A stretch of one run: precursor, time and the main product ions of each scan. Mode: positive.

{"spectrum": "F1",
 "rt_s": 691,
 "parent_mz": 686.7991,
 "peaks": [[90.9774, 1], [337.1018, 1], [380.2454, 1], [667.4552, 15], [667.7882, 19], [668.1224, 10], [668.4596, 5], [668.7874, 1], [669.1218, 1], [684.4412, 1], [686.8004, 100]]}

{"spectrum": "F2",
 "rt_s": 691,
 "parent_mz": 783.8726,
 "peaks": [[216.9240, 1], [313.1989, 1], [524.3511, 1], [612.4152, 1], [667.4572, 2], [667.7896, 4], [668.1198, 3], [679.4626, 1], [701.5149, 1], [764.1931, 18], [764.4301, 1], [764.5272, 22], [764.8624, 14], [765.1995, 8], [765.5291, 3], [765.8563, 1], [780.5054, 1], [781.1810, 3], [782.1932, 2], [783.8733, 100]]}

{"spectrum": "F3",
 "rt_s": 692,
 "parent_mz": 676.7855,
 "peaks": [[115.0747, 5], [157.1237, 3], [158.9639, 3], [164.9177, 3], [175.1297, 3], [233.1768, 3], [252.2688, 4], [264.2699, 11], [337.1059, 45], [338.1079, 7], [365.1378, 86], [366.1428, 17], [387.2354, 6], [408.2509, 4], [437.2836, 5], [438.2858, 6], [447.2903, 4], [467.3061, 3], [495.3292, 3], [496.3198, 4], [496.8312, 3], [661.4467, 5], [661.7809, 5], [673.4407, 3], [676.7855, 100]]}

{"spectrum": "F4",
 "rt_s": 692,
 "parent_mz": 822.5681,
 "peaks": [[218.9194, 2], [667.4680, 3], [667.7986, 6], [668.1262, 3], [764.1913, 29], [764.5229, 34], [764.8585, 28], [765.1970, 17], [765.5295, 5], [822.5696, 100]]}

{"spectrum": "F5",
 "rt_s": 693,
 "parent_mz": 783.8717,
 "peaks": [[226.9478, 1], [438.2907, 1], [467.3152, 1], [583.4023, 1], [667.4499, 2], [667.7953, 1], [668.1251, 2], [686.7805, 1], [687.1246, 1], [737.4951, 1], [764.1920, 19], [764.5236, 17], [764.8611, 7], [765.1983, 4], [765.5283, 2], [780.5197, 1], [781.1890, 1], [782.1827, 1], [783.8715, 100]]}

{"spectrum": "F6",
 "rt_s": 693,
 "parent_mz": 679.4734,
 "peaks": [[117.0923, 10], [215.1434, 5], [264.2684, 5], [337.1052, 45], [338.1048, 12], [365.1375, 100], [366.1413, 24], [380.2449, 6], [389.2517, 6], [408.2619, 5], [409.2691, 12], [437.2820, 7], [438.2880, 16], [438.7943, 6], [447.2903, 10], [466.3012, 5], [467.3070, 9], [467.8116, 14], [495.3259, 8], [496.8246, 5], [524.3436, 5], [661.4452, 6], [661.7839, 8], [662.1177, 7], [676.7847, 86], [677.1201, 94], [677.4521, 68], [677.7886, 29]]}

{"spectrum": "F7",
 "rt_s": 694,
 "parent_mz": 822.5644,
 "peaks": [[667.4464, 4], [667.7877, 4], [687.1373, 4], [764.1934, 24], [764.5292, 24], [764.8622, 19], [765.1942, 12], [765.5245, 4], [765.5496, 5], [783.5419, 3], [822.5660, 100]]}

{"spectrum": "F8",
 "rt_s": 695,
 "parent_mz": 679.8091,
 "peaks": [[115.0747, 7], [264.2709, 6], [322.2114, 6], [337.1056, 47], [338.1040, 7], [365.1371, 100], [366.1387, 24], [371.2439, 6], [379.2411, 5], [380.2496, 14], [389.2535, 12], [409.2674, 14], [409.7707, 6], [438.2837, 19], [438.8000, 6], [447.2931, 6], [467.3080, 13], [467.8151, 14], [496.3366, 16], [496.8325, 9], [505.3352, 7], [525.3421, 5], [554.3679, 5], [676.7858, 82], [677.1207, 84], [677.4578, 59], [677.7902, 20], [678.1251, 13]]}

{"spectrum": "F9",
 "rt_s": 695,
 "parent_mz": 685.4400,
 "peaks": [[117.0897, 6], [129.9889, 11], [380.2462, 10], [438.7890, 9], [447.2944, 8], [467.3094, 9], [505.3413, 8], [621.4174, 7], [634.5674, 7], [667.4564, 39], [667.7880, 33], [668.1214, 25], [668.4544, 15], [681.8287, 7], [682.1781, 7], [683.4035, 10], [683.4939, 12], [683.9031, 6], [685.4367, 100]]}

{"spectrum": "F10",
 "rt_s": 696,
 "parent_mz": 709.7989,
 "peaks": [[132.9870, 3], [216.9248, 3], [226.9578, 3], [337.1092, 5], [365.1374, 53], [366.1440, 15], [667.7907, 5], [686.1333, 11], [686.4676, 6], [686.8029, 94], [687.0789, 4], [687.1361, 100], [687.4706, 74], [687.8025, 29], [688.1366, 8], [706.1486, 5], [706.8176, 4], [707.1658, 14], [707.4666, 4], [708.1822, 5]]}

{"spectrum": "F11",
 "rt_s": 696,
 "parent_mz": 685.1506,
 "peaks": [[158.9671, 35], [216.9234, 55], [389.2583, 36], [438.2851, 72], [447.2962, 40], [467.3116, 83], [496.3310, 76], [496.8250, 45], [603.4046, 34], [612.4207, 45], [667.4537, 100], [667.7825, 63], [668.1313, 34], [679.4586, 39], [681.8091, 47], [681.8749, 41], [682.1386, 51], [682.2186, 35], [683.4302, 42]]}

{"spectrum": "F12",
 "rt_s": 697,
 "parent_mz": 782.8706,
 "peaks": [[216.9257, 7], [218.9211, 4], [226.9491, 3], [337.1061, 5], [371.2478, 3], [554.8883, 4], [583.3887, 4], [667.7992, 3], [686.8049, 10], [687.1328, 7], [687.4633, 7], [764.1906, 36], [764.4580, 5], [764.5254, 52], [764.8556, 34], [765.1886, 6], [765.5389, 7], [779.8741, 6], [780.1918, 6], [780.5090, 4], [780.7545, 3], [780.8629, 4], [781.2023, 9], [782.8646, 100]]}

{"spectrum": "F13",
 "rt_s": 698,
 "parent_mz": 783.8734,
 "peaks": [[337.1048, 1], [554.3667, 1], [686.8027, 1], [687.1356, 1], [687.4634, 1], [764.1926, 5], [764.5255, 5], [764.8569, 4], [765.1899, 1], [765.5333, 1], [783.8724, 100]]}

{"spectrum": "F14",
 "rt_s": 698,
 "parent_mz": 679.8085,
 "peaks": [[175.1343, 13], [186.1239, 18], [337.1061, 47], [338.1075, 14], [351.2254, 14], [365.1368, 100], [366.1434, 16], [371.2435, 14], [380.2460, 17], [380.7459, 14], [389.2544, 20], [409.2708, 27], [409.7718, 22], [438.2886, 39], [438.7930, 16], [447.2930, 31], [467.3077, 38], [467.8118, 17], [496.3256, 17], [496.8297, 13], [505.3365, 15], [525.3489, 15], [525.8523, 11], [554.3719, 14], [676.7863, 30], [677.1248, 33], [677.4540, 39], [677.7863, 13]]}

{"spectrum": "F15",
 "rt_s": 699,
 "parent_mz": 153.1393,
 "peaks": [[96.0812, 13], [111.0925, 8], [116.0570, 5], [125.1069, 12], [153.1398, 100]]}

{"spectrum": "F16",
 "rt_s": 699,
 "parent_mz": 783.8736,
 "peaks": [[226.9541, 1], [409.2653, 1], [686.7990, 1], [687.1354, 1], [687.4750, 1], [764.1899, 5], [764.5246, 3], [764.8566, 2], [765.1867, 1], [765.5363, 1], [765.8614, 1], [783.8724, 100]]}

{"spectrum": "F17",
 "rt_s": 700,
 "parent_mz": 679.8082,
 "peaks": [[117.0917, 22], [175.1338, 20], [186.1230, 17], [233.1759, 17], [337.1053, 56], [342.2215, 17], [351.2233, 16], [365.1358, 100], [366.1396, 35], [380.2455, 43], [389.2518, 23], [409.2685, 51], [409.7693, 20], [438.2894, 45], [438.7937, 29], [447.2974, 28], [467.3096, 46], [467.8141, 21], [496.3317, 32], [496.8346, 18], [505.3365, 14], [525.3494, 18], [525.8547, 13], [554.3739, 24], [583.3924, 15], [676.7847, 28], [677.1176, 26], [677.4545, 25]]}

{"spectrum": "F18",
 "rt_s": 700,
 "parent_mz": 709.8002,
 "peaks": [[365.1361, 18], [366.1396, 5], [686.4666, 3], [686.8013, 94], [687.1364, 100], [687.4724, 72], [687.8049, 38], [688.1373, 13], [688.4713, 4], [706.1608, 2], [706.4767, 3], [707.1677, 4], [707.4961, 4], [708.1670, 2]]}

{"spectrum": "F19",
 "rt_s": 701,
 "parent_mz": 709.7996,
 "peaks": [[365.1358, 16], [366.1420, 6], [686.4617, 2], [686.8026, 82], [687.1362, 100], [687.2799, 2], [687.4696, 79], [687.8032, 28], [688.1384, 14], [688.4702, 3], [706.1513, 3], [706.4893, 4], [706.8079, 2], [707.1693, 3], [707.4966, 3], [708.1686, 4]]}

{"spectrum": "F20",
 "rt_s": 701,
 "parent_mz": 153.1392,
 "peaks": [[96.0813, 13], [111.0929, 4], [125.1038, 5], [153.1393, 100]]}

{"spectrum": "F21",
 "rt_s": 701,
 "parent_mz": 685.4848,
 "peaks": [[380.2455, 46], [389.2512, 65], [409.2659, 46], [438.2895, 73], [447.2952, 73], [467.3142, 100], [467.8079, 66], [496.3339, 65], [505.3349, 42], [563.3699, 49], [667.7843, 44], [679.4567, 62]]}

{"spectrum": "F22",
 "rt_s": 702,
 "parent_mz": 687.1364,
 "peaks": [[686.1270, 1], [686.4645, 1], [686.8017, 86], [686.9713, 1], [687.1360, 100], [687.4708, 64]]}

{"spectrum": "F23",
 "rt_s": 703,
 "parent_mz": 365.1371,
 "peaks": [[90.9764, 11], [158.9629, 10], [365.1363, 100]]}

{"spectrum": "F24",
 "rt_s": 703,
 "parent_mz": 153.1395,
 "peaks": [[96.0800, 13], [98.0785, 6], [111.0923, 4], [125.1077, 12], [153.1393, 100]]}

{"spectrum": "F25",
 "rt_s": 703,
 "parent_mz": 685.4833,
 "peaks": [[117.0905, 56], [331.2130, 47], [380.2459, 62], [389.2485, 84], [409.2695, 92], [409.7687, 61], [438.2897, 96], [447.2946, 100], [467.3097, 71], [467.8119, 48], [496.3333, 55], [496.8315, 66], [505.3382, 49], [525.3497, 47], [554.3762, 49], [563.3739, 49], [621.4226, 85], [679.4628, 84]]}

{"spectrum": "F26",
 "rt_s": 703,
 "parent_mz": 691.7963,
 "peaks": [[216.9236, 5], [667.7838, 2], [687.1421, 3], [687.4760, 9], [687.8084, 32], [688.1372, 100], [688.4724, 61], [688.8075, 24], [689.1385, 5], [689.4744, 3], [691.7959, 27]]}

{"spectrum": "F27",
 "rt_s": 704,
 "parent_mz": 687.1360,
 "peaks": [[686.4553, 1], [686.8016, 83], [687.0112, 1], [687.1360, 100], [687.4703, 64]]}

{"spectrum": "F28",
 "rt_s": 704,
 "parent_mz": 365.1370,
 "peaks": [[90.9764, 26], [158.9644, 7], [243.0996, 6], [365.1376, 100]]}

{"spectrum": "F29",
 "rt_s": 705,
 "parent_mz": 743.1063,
 "peaks": [[129.9874, 4], [158.9653, 5], [175.0359, 4], [197.9771, 4], [216.9227, 4], [226.9535, 6], [265.9630, 9], [304.9799, 4], [337.1075, 4], [686.8019, 96], [687.1367, 100], [687.4009, 5], [687.4711, 83], [687.8066, 52], [688.1457, 11], [688.8019, 4]]}

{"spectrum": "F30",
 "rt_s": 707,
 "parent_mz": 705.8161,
 "peaks": [[365.1368, 20], [366.1344, 4], [686.8002, 100], [687.1348, 98], [687.4689, 63], [687.8018, 26], [688.1359, 8], [688.4904, 3], [705.8077, 44]]}

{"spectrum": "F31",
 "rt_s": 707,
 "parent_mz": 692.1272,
 "peaks": [[158.9683, 6], [218.9170, 8], [226.9498, 6], [249.0606, 5], [337.1175, 5], [365.1353, 5], [621.4191, 5], [629.4628, 6], [661.7835, 5], [667.7883, 5], [668.1127, 6], [679.4547, 5], [687.1301, 6], [687.4660, 19], [687.8013, 5], [688.1390, 24], [688.4701, 100], [688.8080, 53], [689.0811, 5], [689.1404, 16], [689.4763, 10], [692.1330, 56]]}

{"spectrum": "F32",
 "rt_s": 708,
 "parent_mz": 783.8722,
 "peaks": [[686.8000, 1], [687.1359, 1], [764.1848, 1], [764.5211, 1], [764.8537, 1], [783.8727, 100]]}

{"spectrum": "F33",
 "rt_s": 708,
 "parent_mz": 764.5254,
 "peaks": [[90.9785, 2], [117.0914, 1], [158.9619, 1], [195.1454, 1], [216.9224, 2], [226.9488, 3], [686.7957, 6], [687.1403, 6], [687.4703, 3], [687.8039, 2], [688.1237, 1], [705.4777, 2], [705.8062, 1], [761.5945, 1], [762.8315, 1], [764.5235, 100]]}

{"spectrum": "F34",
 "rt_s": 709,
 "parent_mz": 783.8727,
 "peaks": [[438.2906, 1], [686.8025, 1], [687.1359, 1], [764.8567, 1], [783.8723, 100]]}

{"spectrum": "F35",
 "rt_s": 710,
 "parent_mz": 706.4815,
 "peaks": [[158.9657, 3], [365.1373, 17], [366.1472, 3], [686.8015, 100], [687.1357, 89], [687.4708, 60], [687.8044, 30], [688.1370, 8], [688.4754, 3], [706.4832, 87]]}

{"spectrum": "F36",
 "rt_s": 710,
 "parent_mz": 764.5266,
 "peaks": [[117.0903, 2], [158.9670, 2], [195.1580, 1], [226.9504, 3], [686.8034, 7], [687.1371, 8], [687.4681, 6], [687.8019, 3], [688.1380, 1], [706.1761, 3], [706.4840, 3], [707.1669, 2], [745.8343, 2], [764.5249, 100]]}

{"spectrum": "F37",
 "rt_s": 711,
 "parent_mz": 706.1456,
 "peaks": [[226.9527, 3], [337.1076, 2], [365.1367, 11], [366.1415, 3], [686.8032, 47], [686.9302, 1], [687.0597, 1], [687.1346, 52], [687.4702, 30], [687.8046, 15], [688.1428, 5], [706.1472, 100]]}

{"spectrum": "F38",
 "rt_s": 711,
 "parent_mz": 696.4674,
 "peaks": [[158.9638, 7], [216.9228, 6], [226.9508, 9], [265.9588, 4], [337.1038, 6], [380.2527, 5], [389.2442, 4], [408.2632, 4], [409.2682, 4], [437.2754, 6], [496.3350, 4], [621.4089, 4], [680.7974, 13], [681.4660, 4], [681.8053, 5], [693.4852, 6], [693.6013, 4], [696.4694, 100]]}

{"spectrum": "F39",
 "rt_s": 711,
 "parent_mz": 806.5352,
 "peaks": [[129.9892, 2], [686.8039, 7], [687.1346, 7], [687.4674, 5], [687.8174, 2], [764.8655, 2], [783.5378, 73], [783.6994, 2], [783.8725, 100], [784.2059, 70], [784.5380, 37], [784.8759, 16], [785.2030, 5], [788.5265, 3], [802.8828, 7], [803.2220, 6], [803.5427, 5]]}

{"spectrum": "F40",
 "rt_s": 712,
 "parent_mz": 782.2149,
 "peaks": [[216.9223, 61], [226.9505, 77], [371.2430, 41], [409.2618, 53], [438.2890, 90], [447.2942, 36], [467.8093, 38], [525.3516, 40], [554.3712, 67], [554.8764, 62], [583.3989, 60], [583.8947, 44], [686.7993, 100], [687.1340, 85], [687.4727, 97], [737.4952, 37], [778.5278, 42], [778.6337, 42], [778.8787, 37], [779.1912, 38], [779.8510, 47]]}

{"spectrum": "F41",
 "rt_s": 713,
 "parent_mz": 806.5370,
 "peaks": [[216.9211, 3], [226.9529, 6], [265.9643, 4], [686.8107, 4], [687.1404, 7], [687.4812, 2], [706.4849, 2], [783.5367, 86], [783.8723, 100], [784.1198, 3], [784.2056, 79], [784.5385, 53], [784.8818, 16], [785.2109, 8], [785.5460, 3], [788.1923, 2], [802.5470, 3], [802.8792, 13], [803.2068, 9], [803.5441, 4], [803.8954, 3], [804.2344, 4]]}

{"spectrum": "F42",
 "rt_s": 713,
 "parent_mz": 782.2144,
 "peaks": [[409.2677, 85], [438.2879, 52], [438.8038, 34], [467.3077, 100], [467.8099, 54], [496.3350, 49], [496.8438, 37], [525.3638, 58], [525.8563, 38], [583.8899, 37], [612.4249, 36], [686.8024, 80], [687.1390, 64], [687.4645, 64], [706.4786, 31], [779.0612, 33], [782.2042, 68]]}

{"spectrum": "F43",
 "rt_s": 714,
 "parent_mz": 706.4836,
 "peaks": [[90.9778, 1], [226.9528, 1], [365.1358, 6], [366.1459, 1], [389.2571, 1], [438.2795, 1], [679.4581, 1], [686.7999, 17], [687.1337, 17], [687.4683, 9], [687.8024, 4], [688.1369, 2], [688.4647, 1], [706.4825, 100]]}

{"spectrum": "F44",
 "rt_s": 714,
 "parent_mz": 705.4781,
 "peaks": [[90.9773, 2], [158.9663, 3], [226.9545, 3], [365.1360, 15], [366.1338, 2], [611.1807, 2], [670.4571, 2], [686.8000, 37], [687.1366, 56], [687.4720, 30], [687.8055, 8], [688.1366, 2], [705.4760, 100]]}

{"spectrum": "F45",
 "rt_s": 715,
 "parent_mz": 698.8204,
 "peaks": [[142.9389, 5], [157.1009, 5], [226.9495, 7], [351.2280, 6], [365.1372, 5], [380.2484, 13], [389.2558, 9], [408.2658, 9], [409.2673, 14], [437.2830, 9], [438.2887, 10], [447.3066, 7], [466.2997, 6], [467.3073, 11], [467.8130, 11], [495.3132, 6], [496.3277, 7], [496.8341, 9], [505.3423, 5], [525.3454, 8], [555.3881, 7], [670.9624, 5], [680.8069, 5], [681.1298, 6], [696.1344, 72], [696.4660, 100], [696.7999, 49], [697.1335, 34]]}

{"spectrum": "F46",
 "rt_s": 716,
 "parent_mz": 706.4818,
 "peaks": [[158.9644, 1], [226.9494, 1], [365.1336, 4], [366.1398, 1], [686.3989, 1], [686.8014, 10], [687.1335, 7], [687.4728, 4], [687.8109, 1], [688.1320, 1], [706.4828, 100]]}

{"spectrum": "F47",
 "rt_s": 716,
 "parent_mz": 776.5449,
 "peaks": [[117.0905, 40], [186.1249, 21], [233.1781, 18], [313.2023, 21], [371.2393, 21], [380.2442, 36], [380.7472, 25], [389.2496, 28], [409.2682, 62], [409.7677, 42], [438.2881, 81], [438.7919, 36], [447.2941, 27], [467.3103, 100], [467.8095, 38], [496.3293, 67], [496.8288, 38], [497.3333, 18], [505.3363, 18], [525.3511, 64], [525.8497, 41], [554.3707, 47], [554.8751, 35], [583.3945, 46], [583.8912, 25], [612.4111, 25], [670.4491, 18], [737.4972, 23]]}

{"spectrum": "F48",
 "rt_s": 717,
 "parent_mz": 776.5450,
 "peaks": [[117.0930, 34], [157.1042, 29], [186.1242, 17], [233.1742, 17], [342.2245, 17], [351.2254, 38], [380.2463, 44], [380.7478, 25], [389.2497, 28], [409.2666, 73], [409.7679, 31], [437.2774, 17], [438.2874, 85], [438.7894, 34], [447.2943, 46], [467.3100, 100], [467.8116, 55], [496.3315, 70], [496.8351, 29], [505.3347, 28], [525.3564, 44], [525.8528, 44], [554.3746, 36], [554.8754, 30], [583.3898, 36], [583.8948, 23], [612.4159, 34], [641.4332, 19]]}

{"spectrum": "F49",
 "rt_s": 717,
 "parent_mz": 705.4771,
 "peaks": [[90.9782, 6], [158.9638, 4], [175.1327, 3], [216.9237, 3], [226.9550, 3], [365.1357, 33], [366.1405, 6], [371.2446, 3], [380.2445, 4], [438.7884, 5], [496.3382, 5], [505.3300, 4], [525.3517, 4], [621.4323, 4], [661.4537, 4], [686.7977, 31], [687.1343, 35], [687.4694, 24], [687.7995, 9], [703.4716, 3], [705.4767, 100]]}

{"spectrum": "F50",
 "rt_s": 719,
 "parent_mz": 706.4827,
 "peaks": [[365.1351, 2], [366.1424, 1], [686.8054, 2], [687.1366, 2], [687.4680, 1], [706.4833, 100]]}

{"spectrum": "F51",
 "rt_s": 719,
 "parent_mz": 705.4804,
 "peaks": [[216.9227, 7], [226.9510, 12], [331.2083, 4], [365.1382, 45], [366.1391, 7], [409.2708, 5], [467.3080, 4], [525.3515, 6], [563.3733, 4], [679.4594, 7], [686.8093, 21], [687.1358, 23], [687.4581, 4], [687.8164, 4], [698.7830, 4], [700.9564, 5], [703.0004, 4], [705.4764, 100]]}

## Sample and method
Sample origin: Homo sapiens
Instrument: maXis
Preparation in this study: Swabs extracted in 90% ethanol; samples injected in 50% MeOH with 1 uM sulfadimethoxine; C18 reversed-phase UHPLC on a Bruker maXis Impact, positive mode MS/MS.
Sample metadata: clinical group: pregnant; treatment: after probiotic supplement; method: C18 RP-UHPLC, positive, Bruker maXis Impact; material: rectal swab
Study: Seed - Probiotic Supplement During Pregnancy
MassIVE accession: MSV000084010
